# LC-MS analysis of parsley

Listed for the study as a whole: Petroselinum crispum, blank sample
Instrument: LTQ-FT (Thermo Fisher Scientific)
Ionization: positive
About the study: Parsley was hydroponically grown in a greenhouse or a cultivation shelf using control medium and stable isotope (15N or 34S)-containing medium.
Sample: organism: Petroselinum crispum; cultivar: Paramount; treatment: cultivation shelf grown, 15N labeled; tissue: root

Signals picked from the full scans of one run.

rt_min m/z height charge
72.94 614.3012 3.6e4 -
72.94 552.8720 3.1e4 -
72.97 614.2909 6.9e4 -
72.97 502.6042 4.1e4 -
73.02 502.5954 5.0e4 -
73.02 612.2941 4.0e4 -
73.05 552.8804 8.2e4 -
73.05 789.8165 4.8e4 -
73.05 1105.7299 3.2e4 -
73.11 502.5882 7.9e4 -
73.11 650.6775 7.7e4 2
73.11 460.7081 4.4e4 -
73.13 750.2041 1.0e5 -
73.13 562.0731 8.4e4 -
73.13 518.8379 6.6e4 -
73.13 643.2165 5.8e4 1
73.13 394.8945 5.6e4 -
73.13 253.0793 5.5e4 1
73.13 846.0685 5.5e4 -
73.13 751.7701 4.4e4 -
73.13 450.5048 4.0e4 -
73.13 479.8529 3.8e4 -
73.13 560.7600 3.8e4 -
73.13 615.7902 3.7e4 -
73.13 840.1472 3.7e4 -
73.13 960.9628 3.7e4 -
73.13 368.5701 3.5e4 -
73.13 841.1280 3.5e4 -
73.13 480.4932 3.4e4 -
73.13 674.4837 3.3e4 -
73.13 611.6065 2.7e4 -
73.13 480.8141 2.6e4 -
73.13 520.2119 2.5e4 -
73.16 967.4167 1.0e5 -
73.16 650.1764 9.8e4 2
73.16 614.7390 8.8e4 -
73.16 959.6820 8.3e4 -
73.16 518.0913 5.8e4 -
73.16 610.5699 5.4e4 -
73.16 368.5797 3.9e4 -
